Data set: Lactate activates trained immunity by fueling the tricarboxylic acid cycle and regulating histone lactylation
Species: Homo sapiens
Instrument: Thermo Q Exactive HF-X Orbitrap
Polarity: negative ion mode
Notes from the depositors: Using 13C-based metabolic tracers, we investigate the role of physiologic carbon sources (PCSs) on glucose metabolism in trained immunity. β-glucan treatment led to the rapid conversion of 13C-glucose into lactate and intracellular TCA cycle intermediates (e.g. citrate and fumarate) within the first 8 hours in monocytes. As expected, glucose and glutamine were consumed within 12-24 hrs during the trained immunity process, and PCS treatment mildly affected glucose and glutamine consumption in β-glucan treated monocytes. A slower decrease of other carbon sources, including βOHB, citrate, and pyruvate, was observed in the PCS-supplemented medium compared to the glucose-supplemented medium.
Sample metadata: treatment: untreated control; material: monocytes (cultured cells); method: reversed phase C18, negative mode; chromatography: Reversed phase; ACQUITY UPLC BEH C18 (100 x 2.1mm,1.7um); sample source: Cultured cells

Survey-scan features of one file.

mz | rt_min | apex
641.3185 | 3.72 | 2.1e3
867.0556 | 3.72 | 2.0e3
859.5700 | 3.72 | 1.6e3
883.0597 | 3.72 | 1.5e3
906.0633 | 3.72 | 2.7e4
874.0523 | 3.72 | 1.9e4
904.1159 | 3.72 | 8.5e3
936.0512 | 3.72 | 8.0e3
958.0790 | 3.72 | 7.5e3
922.0270 | 3.72 | 6.3e3
795.1388 | 3.72 | 5.6e3
959.9823 | 3.72 | 4.9e3
1005.9862 | 3.72 | 4.8e3
817.1270 | 3.72 | 4.6e3
974.0506 | 3.72 | 3.7e3
810.1175 | 3.72 | 3.5e3
936.0941 | 3.72 | 3.2e3
875.1297 | 3.72 | 2.9e3
964.0232 | 3.72 | 2.7e3
1020.0474 | 3.72 | 2.7e3
872.0559 | 3.72 | 2.7e3
904.0665 | 3.72 | 2.5e3
879.0783 | 3.72 | 2.4e3
876.0283 | 3.72 | 2.3e3
920.1178 | 3.72 | 2.3e3
865.0354 | 3.72 | 2.3e3
840.5963 | 3.72 | 1.7e3
927.9706 | 3.72 | 1.6e3
953.1363 | 3.72 | 1.6e3
891.1161 | 3.72 | 1.6e3
910.0324 | 3.72 | 1.2e3
784.5519 | 3.72 | 1.2e3
832.6036 | 3.72 | 1.0e3
803.1282 | 3.73 | 2.0e4
828.1192 | 3.73 | 1.9e4
822.6071 | 3.73 | 1.4e4
814.1204 | 3.73 | 1.2e4
852.1320 | 3.73 | 1.2e4
830.0876 | 3.73 | 8.7e3
790.1637 | 3.73 | 8.5e3
937.9996 | 3.73 | 8.0e3
849.0665 | 3.73 | 7.9e3
841.0793 | 3.73 | 7.0e3
844.0943 | 3.73 | 6.1e3
882.0857 | 3.73 | 5.6e3
852.0726 | 3.73 | 4.4e3
825.1114 | 3.73 | 4.4e3
862.1346 | 3.73 | 4.0e3
792.1405 | 3.73 | 3.7e3
931.1515 | 3.73 | 3.6e3
887.1335 | 3.73 | 2.5e3
1026.0641 | 3.73 | 2.2e3
970.0378 | 3.73 | 1.8e3
863.1080 | 3.73 | 1.8e3
856.0651 | 3.73 | 1.7e3
923.2168 | 3.73 | 1.6e3
848.5745 | 3.73 | 1.4e3
882.5849 | 3.73 | 1.3e3
860.0578 | 3.74 | 2.0e4
806.6390 | 3.74 | 1.4e4
888.1290 | 3.74 | 8.7e3
833.0950 | 3.74 | 7.6e3
838.5781 | 3.74 | 6.8e3
836.0811 | 3.74 | 3.2e3
871.0942 | 3.74 | 3.1e3
860.5598 | 3.74 | 3.1e3
944.0156 | 3.74 | 2.5e3
1027.9682 | 3.74 | 2.0e3
942.0597 | 3.74 | 1.9e3
995.9579 | 3.74 | 1.5e3
812.1435 | 3.74 | 1.2e3
836.1012 | 3.74 | 1.2e3
850.0672 | 3.75 | 4.5e3
714.3732 | 3.75 | 3.1e3
844.5896 | 3.75 | 2.2e3
891.9940 | 3.75 | 2.1e3
659.2858 | 3.75 | 2.1e3
867.5557 | 3.75 | 2.0e3
1021.9534 | 3.75 | 1.7e3
918.0163 | 3.75 | 1.6e3
743.3622 | 3.75 | 1.6e3
958.0064 | 3.75 | 1.4e3
909.1713 | 3.75 | 1.3e3
896.1072 | 3.75 | 5.4e3
927.0946 | 3.75 | 2.8e3
910.1119 | 3.75 | 2.7e3
858.0813 | 3.75 | 1.2e3
996.0330 | 3.76 | 2.8e3
782.1409 | 3.76 | 2.6e3
678.3005 | 3.76 | 2.1e3
676.2814 | 3.77 | 1.5e3
650.3187 | 3.79 | 1.3e3
971.3179 | 3.80 | 1.4e3
810.4893 | 3.81 | 1.1e3
828.4160 | 3.83 | 1.1e3
784.3808 | 3.85 | 2.9e3
644.2669 | 3.85 | 1.1e3
871.2368 | 3.85 | 2.8e3
654.2577 | 3.87 | 2.6e3
817.4192 | 3.94 | 5.7e3
